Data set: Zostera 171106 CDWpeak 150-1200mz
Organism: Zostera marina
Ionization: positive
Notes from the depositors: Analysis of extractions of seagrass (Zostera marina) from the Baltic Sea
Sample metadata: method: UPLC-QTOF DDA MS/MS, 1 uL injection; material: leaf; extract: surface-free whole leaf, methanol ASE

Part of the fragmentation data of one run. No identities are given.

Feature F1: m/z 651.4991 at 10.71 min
187.0674 29
237.1021 23
253.2675 23
264.2773 24
269.2450 26
273.0545 33
275.2079 33
311.2898 26
337.1225 28
339.1096 36
359.0832 32
362.2442 26
373.2374 55
377.2449 31
393.2656 41
421.3293 26
453.7502 32
485.3022 100
489.5553 41
561.3109 24
582.3933 31
613.5461 31
615.0773 38
615.4730 63
616.4417 23
616.4810 42
616.5804 23
635.6639 32
637.4421 23

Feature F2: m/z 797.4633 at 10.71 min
155.0701 2
161.1323 2
171.1156 3
185.0474 3
243.1187 2
259.2123 2
305.2178 3
335.2576 3
353.2726 3
368.3492 2
391.4171 3
441.2968 2
443.3132 5
473.3995 2
497.2858 2
510.2768 3
518.3116 4
519.2641 6
519.2943 100
519.3142 42
520.3065 27
521.6356 2
522.1684 2
558.5201 3
597.4575 4
603.9931 3
610.9044 2
635.4626 3
636.7999 3
694.7562 2
727.7518 2
743.5460 3
758.5402 3
759.6788 4
779.2009 2
782.4069 3

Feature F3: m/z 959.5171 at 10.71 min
181.0834 3
310.2812 3
311.2938 5
316.0116 4
335.2611 4
353.1106 4
366.1034 4
405.1227 3
424.6707 5
438.3917 3
518.1531 3
519.2800 11
519.3048 15
520.2838 5
520.3055 12
526.9885 3
545.4264 3
621.3347 3
638.1144 3
642.3351 4
646.0040 4
660.2242 3
681.3410 100
681.3745 47
682.3394 25
682.3687 38
683.1838 5
683.3479 18
683.3741 10
686.4005 3
751.9185 4
797.4075 5
797.5152 18
798.5342 9
799.5840 3
805.6985 4

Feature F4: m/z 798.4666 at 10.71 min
161.0995 7
161.1209 6
201.0657 5
201.0845 6
240.2410 5
244.9909 9
249.0725 5
262.2324 4
262.2901 5
335.2521 8
335.2639 17
336.2604 9
393.2761 17
406.4730 5
433.2558 5
453.2632 5
480.1774 5
503.2884 8
509.4195 5
516.3417 6
519.2843 78
519.3027 100
520.3071 31
520.3455 5
520.8572 8
521.2943 9
522.3102 13
530.4744 9
543.3839 6
555.6996 5
558.6357 6
572.6233 5
613.4716 11
673.4879 5
711.6561 7
782.3567 8

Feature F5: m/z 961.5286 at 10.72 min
272.2164 12
280.9907 16
291.1591 11
311.2903 26
312.2871 12
337.2836 15
347.0924 22
348.0905 11
354.8405 13
365.0979 39
365.1162 17
406.1680 20
457.2644 12
519.2970 35
520.3016 29
643.6349 14
659.4957 12
681.3170 24
681.3378 43
681.3619 43
682.2358 15
682.3297 61
682.3528 100
682.3825 55
682.4102 22
683.3494 81
683.3807 47
684.3302 12
684.3762 22
707.6252 24
719.8143 12
760.6172 13
777.7979 20
788.3337 13
799.5051 13
961.5234 27

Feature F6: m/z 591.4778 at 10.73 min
192.0773 34
211.1158 61
267.2935 43
281.3017 75
282.2750 43
299.2666 75
309.3251 100
310.3023 43
356.0926 37
397.8191 37
399.3056 36
420.3116 46
461.3331 36
463.3451 39
464.4135 36
481.1055 39
510.3116 37
530.5473 41
531.2332 36
537.5186 50
546.4600 75
547.3718 43
548.4321 39
574.3249 54
574.5657 37
574.5817 36
583.1808 34

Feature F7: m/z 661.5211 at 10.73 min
175.1436 19
180.0605 22
181.0817 14
243.0103 14
396.3449 19
401.2272 17
408.3618 17
412.4165 16
421.2185 20
426.3510 100
433.2883 14
434.2356 16
434.3530 14
448.3373 17
451.9674 18
452.0751 20
461.3320 19
467.3969 19
490.8996 15
492.3084 19
493.3167 14
495.2787 14
496.2766 14
504.4055 31
508.4820 14
519.3841 14
532.4316 36
533.4542 16
549.4712 14
592.8262 17
596.3618 25
659.2377 31

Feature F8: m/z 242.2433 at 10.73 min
163.1573 100
174.0096 36
184.2090 40
185.2098 49
186.2190 38
187.1478 62
187.2212 58
199.0225 58
200.2018 34
213.0746 38
228.1687 36

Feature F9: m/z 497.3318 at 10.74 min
170.1053 45
250.1582 45
331.1683 59
371.1676 57
424.2044 84
425.0819 48
427.1507 61
451.3193 55
457.3189 99
457.3393 100
467.3608 45

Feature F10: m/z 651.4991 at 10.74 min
196.1066 40
197.0722 100
202.9160 40
209.0827 75
221.0760 42
264.2710 83
265.2779 42
269.2508 48
283.2617 71
283.2708 54
311.2986 77
357.2487 65
365.1559 85
373.2320 46
375.1257 54
386.3026 37
388.3206 37
464.2851 48
466.3166 69
476.3636 37
481.3526 37
481.3677 37
487.3415 50
535.4042 52
566.3600 37
607.4839 44
618.4783 50

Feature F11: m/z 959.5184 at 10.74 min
262.2391 4
309.2818 4
383.3287 3
405.1421 12
406.2507 2
420.7318 4
475.2727 4
479.3368 2
518.8024 3
519.2939 10
520.2935 3
521.3276 3
544.3326 4
567.8987 2
634.6516 4
637.4033 3
650.0312 4
657.5211 3
681.3439 100
682.3394 22
682.3671 19
682.3948 3
682.4228 3
683.3680 11
683.4044 5
687.6871 6
705.7227 3
711.5003 3
749.2150 2
797.5137 10
798.5079 3
798.5613 5
799.5356 8
813.1834 3
841.1951 3
896.7930 3

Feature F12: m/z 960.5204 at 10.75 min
305.2133 3
311.2854 3
335.2747 5
347.1065 3
405.1280 4
405.1421 4
435.3036 5
519.3043 3
519.3226 4
520.2890 3
523.6755 3
535.1859 2
613.5816 3
615.1938 3
647.5043 3
655.5435 2
658.5920 3
681.3550 100
682.3025 3
682.3492 17
683.3469 7
683.3750 10
683.4280 6
684.3252 3
694.7711 3
698.9239 2
797.4842 5
797.5193 5
798.5392 2
799.5474 3
830.7316 2

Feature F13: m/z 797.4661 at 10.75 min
185.0392 12
210.0739 7
243.0698 4
243.0805 4
294.7142 6
297.0944 5
335.2517 4
335.2686 11
354.2397 4
372.2562 6
386.3133 4
443.7672 7
497.3163 4
498.3537 4
517.7050 4
519.2499 4
519.2862 61
519.3081 100
519.3475 4
520.2913 29
520.3173 24
521.2885 4
527.3505 4
533.4357 5
540.3563 5
572.4651 7
592.6251 4
602.2372 4
613.5031 4
618.4427 4
633.5045 4
655.4352 4
716.4576 5
739.5897 5

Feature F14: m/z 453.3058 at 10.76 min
211.0254 13
271.1716 13
301.1281 14
336.2260 18
337.2420 13
361.1694 16
371.1584 100
372.1631 13
382.0458 35
395.3066 17
413.2628 45
414.2632 15
415.3138 15
419.2389 25
424.2809 15
444.7134 19

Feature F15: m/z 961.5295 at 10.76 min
168.0711 35
261.2156 12
301.0727 14
311.2841 25
311.2982 37
311.3112 19
336.2635 13
337.1670 13
396.4088 19
399.1904 16
419.3196 13
488.4773 15
519.2866 17
519.3136 33
519.3236 15
520.3137 48
522.3398 12
531.3207 15
570.1053 16
638.2393 12
660.0838 11
681.3470 84
681.3658 35
681.4361 11
682.3384 87
682.3765 100
682.4245 22
683.3595 68
685.3746 12
768.8684 12
769.9422 13
798.5118 40
799.5746 11
853.5385 12
959.5379 23
959.5713 33

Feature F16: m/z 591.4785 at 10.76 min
181.0915 34
215.9978 38
226.9447 34
244.2139 30
245.1546 33
264.2107 56
266.0395 73
277.2205 33
281.3009 31
305.1684 31
307.2001 39
307.2175 30
309.3331 100
310.3155 30
360.9137 48
396.7872 36
434.3084 38
445.3474 30
447.3134 44
483.3430 31
483.4760 38
502.3869 83
512.4518 30
550.3676 33
552.3497 58
576.5653 42

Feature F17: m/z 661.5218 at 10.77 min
153.0512 46
160.9093 56
195.0992 100
245.1266 93
281.2324 46
283.2537 53
305.1451 51
311.2584 65
355.2542 77
355.3511 93
361.2399 63
363.2805 44
371.2533 44
372.0638 65
379.2312 77
421.2891 60
437.8618 91
443.2908 44
443.4872 58
474.7455 77
475.3344 67
490.3688 63
492.3005 72
517.3110 46
519.3132 46
531.4030 79
534.3737 53
600.5281 53
615.4309 56
615.5127 49
620.4424 65
632.9394 60

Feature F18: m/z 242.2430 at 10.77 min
158.9716 29
160.9538 100
161.0081 41
163.1461 39
173.0423 31
174.0096 33
186.2151 34
201.2072 71
205.0821 33
208.1619 31
226.1782 29

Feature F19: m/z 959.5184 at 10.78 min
311.2929 4
311.3067 3
335.2629 4
347.0878 9
405.1414 7
508.7903 4
510.5475 9
519.2646 4
519.2944 11
520.2899 4
520.3174 4
648.1934 3
659.3824 5
681.3472 100
681.3972 12
681.4402 7
682.3453 16
682.3704 25
682.3995 6
683.3356 4
683.3538 14
683.3892 6
684.3472 6
688.0665 3
717.4888 3
723.8489 3
759.4728 4
797.4435 4
797.5074 14
797.5387 7
797.5832 3
798.5359 10
801.5537 4
820.9523 4
893.4130 3
895.4688 8

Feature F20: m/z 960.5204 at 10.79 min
166.0253 4
187.1531 3
311.3026 6
312.2981 5
313.3015 3
315.2297 3
405.1375 5
406.1425 3
432.6581 4
487.3467 3
514.0974 3
519.2749 5
519.2954 16
630.4855 3
638.2703 3
638.6952 3
641.0458 3
680.3303 3
681.3254 27
681.3669 100
682.3587 52
682.3995 3
683.3514 13
683.3788 8
683.4097 6
684.3755 5
729.5298 3
797.5083 14
797.5483 5
798.5474 7
799.5587 9
801.5637 5
846.1241 4
942.2935 4
958.7922 3
960.5261 4

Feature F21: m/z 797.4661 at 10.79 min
197.0883 7
222.0972 14
241.0660 8
293.2020 7
335.2456 7
335.2666 7
357.2574 10
433.2269 8
444.3570 7
449.0948 7
453.1946 6
481.4383 10
491.4023 7
495.3001 14
497.3251 9
498.2900 6
515.3683 6
516.3885 7
519.2708 12
519.2982 100
519.3137 47
520.2761 9
520.2964 32
520.3149 16
557.4213 8
558.1218 7
573.4666 7
595.3453 6
628.5129 7
629.7450 11
635.4693 10
639.4841 14
640.6299 7
784.1605 6

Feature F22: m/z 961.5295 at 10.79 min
179.1074 21
249.1949 12
267.1395 14
295.1538 11
311.2982 50
339.2563 21
348.0943 16
363.2479 11
405.1197 10
405.1461 10
431.2406 10
463.4630 10
481.3162 12
481.3783 12
498.3516 13
519.2728 11
520.2990 50
521.3253 13
559.4619 12
667.8961 18
681.3464 71
681.3729 48
681.8443 16
682.3501 100
682.3807 28
683.3588 42
683.3806 80
684.3506 18
781.4584 10
799.5433 21
800.5411 23
804.7656 11
810.0891 10
887.6426 15
896.2567 16
931.5929 11

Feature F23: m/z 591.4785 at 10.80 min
161.0242 33
165.0908 28
175.1067 28
195.0911 46
226.2148 59
249.0896 41
249.1531 75
261.0827 26
281.2863 32
309.3233 32
310.3033 38
335.1368 30
359.2528 29
389.3048 29
433.2585 28
433.3349 33
435.2596 35
460.8069 28
503.3279 30
522.3857 39
547.3312 32
549.4760 36
555.0990 38
555.4100 41
574.5592 100
576.5612 72
583.5908 29

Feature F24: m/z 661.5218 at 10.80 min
181.1221 38
266.1483 49
281.2536 38
319.2899 35
361.2309 44
382.3689 38
390.4732 44
405.2155 35
405.2279 36
406.2358 78
407.2354 38
413.1924 35
419.2971 78
439.2134 53
463.3483 35
467.3680 40
481.3824 36
489.3387 92
489.3595 97
491.3555 100
494.1604 49
517.3911 36
551.3401 40
555.7125 40
569.3954 40
593.2735 65
615.4728 44
617.3480 44
645.5253 38

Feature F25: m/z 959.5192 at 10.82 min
227.2828 3
253.1439 3
261.2428 3
284.2632 3
287.1526 3
312.3142 5
315.0687 3
358.9507 3
405.1293 7
497.3394 8
518.9211 3
519.2655 4
519.3026 15
520.3250 6
521.3196 4
590.0905 3
635.4556 4
647.6288 3
681.3593 100
681.4001 9
682.3257 6
682.3621 36
683.3675 10
684.3928 4
778.7791 3
784.4991 3
796.4863 3
797.5156 12
797.5738 4
798.5013 6
798.5364 3
857.7052 3
875.2032 4
876.7315 3
943.8601 3
944.2682 3

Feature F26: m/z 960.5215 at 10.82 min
176.0785 3
259.7678 4
309.2859 3
311.2871 5
311.3004 5
312.3072 5
336.2574 3
347.0941 4
347.1751 4
367.9194 3
405.1285 3
446.1117 4
501.3279 2
519.2576 5
519.2958 4
519.3275 4
610.0997 6
613.7269 2
649.0958 3
649.1316 2
668.2098 2
681.3193 9
681.3539 100
682.3397 11
682.3673 13
683.3609 10
683.3806 8
684.3651 7
732.3691 4
797.5143 4
798.5243 4
799.5271 3
799.5604 3
805.1597 3
938.9945 4
957.8635 3

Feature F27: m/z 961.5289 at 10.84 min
309.1528 6
309.2867 6
311.2927 4
312.2884 5
335.2578 10
347.1001 11
348.0918 5
405.1138 5
520.3023 20
521.3391 5
521.3624 7
536.6214 11
555.4562 7
569.6938 6
587.5192 5
606.5786 5
629.8732 5
653.9767 5
681.3210 9
681.3487 32
681.3775 14
681.3954 8
682.3291 42
682.3588 100
682.4335 5
683.3692 19
683.4048 8
687.5653 7
697.5178 5
763.6331 6
789.9101 7
797.5014 5
798.5358 14
799.5237 8
827.7070 5
959.2665 5

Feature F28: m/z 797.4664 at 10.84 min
151.1133 24
173.1329 14
270.9626 15
278.1656 17
281.2674 17
330.2519 21
335.2461 17
338.1746 44
343.1687 17
418.2420 20
433.2555 14
459.1929 28
459.3314 14
491.4015 15
492.3730 16
502.4223 19
517.3809 15
518.7852 14
519.2896 100
519.3109 41
519.3333 32
520.2865 14
520.3157 21
528.8740 20
533.5876 17
542.4665 29
557.4124 31
558.5083 17
585.4550 15
606.0474 25
629.5716 16
635.4740 50
640.6176 21
658.7286 20
764.5641 17
778.3589 21

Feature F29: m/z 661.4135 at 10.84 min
195.0991 6
282.2761 12
283.2591 7
310.1367 6
311.2964 7
312.3041 6
313.1758 7
323.2185 9
339.1785 7
356.2412 7
369.2394 6
405.2187 18
405.2485 7
419.2864 7
467.3775 8
468.5271 6
475.3344 6
489.3570 100
489.3799 22
490.3834 16
492.2439 10
495.2681 9
504.3714 6
505.9037 6
516.0994 6
518.3272 8
524.4714 8
558.8466 7
635.7166 6
642.6292 6
649.0292 7

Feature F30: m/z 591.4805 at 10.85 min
209.0640 78
309.3140 41
309.3236 70
310.3172 61
321.2422 49
334.2356 49
339.2707 43
413.3145 43
443.2448 45
464.7122 45
465.3032 45
467.5378 41
480.1206 96
486.9632 53
500.3977 57
503.3720 78
511.5846 43
533.4474 47
542.8833 75
550.5514 45
554.3802 41
571.3926 61
575.5719 96
591.4746 100

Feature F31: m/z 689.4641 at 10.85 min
153.0533 49
207.1009 49
220.1479 62
231.0990 51
249.1693 62
251.1623 85
269.2427 46
295.0665 62
297.2768 85
310.7617 51
321.2309 100
325.3145 46
325.9677 67
335.2197 72
340.3278 67
366.0762 62
407.1890 62
410.3323 72
433.2825 59
455.2695 56
464.4247 46
472.3401 62
489.3675 49
493.4013 54
616.5112 49
618.5651 87
643.6263 62
647.3073 49
649.4191 62
656.5771 56
656.6189 46
674.4520 51

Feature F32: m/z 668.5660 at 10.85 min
195.1369 4
256.1695 2
283.2626 100
284.2654 15
297.2821 3
311.2917 80
312.3015 15
313.3023 2
456.2167 2
507.3749 2
510.4027 2
599.4340 2
634.5111 3
668.5602 4

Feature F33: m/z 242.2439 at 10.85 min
157.0842 89
160.9411 68
163.0359 64
175.1098 79
175.9533 71
200.2027 75
201.2483 100
226.8904 64

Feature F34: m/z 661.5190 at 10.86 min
191.0270 20
195.0745 25
240.1513 23
281.2448 39
283.2570 19
283.2687 46
308.1979 30
310.3299 19
320.2776 23
351.2038 53
353.3381 23
361.3044 34
377.1886 23
381.2858 27
405.2124 45
405.2276 98
406.2246 23
421.2515 22
435.2689 41
487.1638 34
489.3493 100
489.3731 52
491.3470 33
504.3622 19
515.4116 24
517.1761 19
533.4427 19
588.2366 21
591.4321 31
642.6227 30

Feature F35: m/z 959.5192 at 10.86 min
153.1299 3
159.1128 3
159.1411 4
201.0720 3
202.1114 6
251.1808 3
311.2790 3
311.2981 9
334.7238 3
373.3723 3
405.1371 3
509.1156 3
519.3033 17
519.3292 3
520.2993 6
521.3121 5
565.3701 4
573.4453 6
602.4553 4
602.7496 3
624.7697 3
633.3067 5
659.4841 3
661.4813 3
680.9657 4
681.2837 6
681.3085 9
681.3513 100
681.3845 38
682.3326 12
682.3668 39
683.3637 14
731.5272 6
780.1241 4
797.5123 13
800.5204 3

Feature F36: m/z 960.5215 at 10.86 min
243.0959 5
269.9018 5
311.2896 5
326.0111 4
337.2611 3
347.0914 3
365.0908 3
406.1336 4
438.2925 4
439.2878 3
447.4516 4
503.3961 7
519.2979 9
520.3322 8
521.3337 4
525.2453 3
596.6807 7
660.3549 5
681.1514 4
681.3460 100
681.3765 37
681.4109 17
682.3541 77
682.3954 3
683.3623 15
683.3943 8
684.3663 11
787.8389 4
793.3892 5
797.4913 11
799.5703 8
803.9373 4
804.2839 7
821.1129 8
873.7495 4
925.8895 4

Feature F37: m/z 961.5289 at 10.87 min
221.1204 11
309.2746 29
323.1473 10
348.0971 13
363.0779 9
365.1096 9
366.1086 26
405.1510 10
406.1350 14
429.1779 20
442.5400 9
519.2894 16
531.3628 9
569.6686 14
631.4644 10
632.4527 10
643.5319 12
681.2383 12
681.3143 10
681.3515 100
682.3513 65
682.3787 22
683.3968 10
685.3885 17
698.9120 14
759.5960 12
773.0859 14
791.5471 14
798.5297 17
799.5388 23
799.5643 22
801.5573 11
841.2951 11
925.8132 14
942.2108 14
959.5941 11

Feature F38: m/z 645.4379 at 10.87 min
170.1176 36
271.0233 36
290.1085 49
311.2982 40
316.8503 29
327.0936 51
335.2203 66
352.2662 27
361.2238 30
376.2549 31
391.2071 57
391.2329 59
393.2711 37
397.3344 34
403.3162 49
429.2571 91
433.2918 61
433.3479 43
439.4836 27
449.2926 34
475.3298 27
480.0567 37
515.9023 27
516.2307 30
517.3696 50
517.4121 71
521.4394 30
525.4483 30
573.5170 37
630.2635 100

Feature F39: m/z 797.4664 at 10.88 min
169.0405 7
251.1184 7
262.2303 13
264.7265 8
279.2221 10
282.2802 10
287.3580 7
297.1683 6
335.2517 7
417.2685 9
432.2819 7
441.0629 7
470.1483 10
497.3042 7
501.3537 7
513.2822 10
519.2985 100
520.2797 7
520.2978 24
523.4344 7
524.1407 13
541.3467 7
544.4093 9
546.3529 7
555.3676 8
555.5038 12
592.5346 12
650.0842 9
680.5019 7
686.3140 7
694.5253 7
703.5583 17
730.6682 7
758.6018 8
763.6270 8
781.4370 7

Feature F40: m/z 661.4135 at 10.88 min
164.1080 38
207.0150 72
252.1728 36
281.2451 31
302.1844 28
319.2213 31
323.1898 39
367.0810 33
372.2737 44
382.3943 31
385.0788 30
399.1705 33
403.2428 28
408.3714 30
436.3136 33
469.2691 38
476.3344 77
489.3436 91
489.3611 100
489.3809 67
494.3407 33
495.2668 95
515.2984 33
516.4606 53
531.4508 30
541.1256 38
551.3420 28
576.3893 30
584.8433 28
587.4269 69
642.4335 28
649.0222 33
655.0958 44
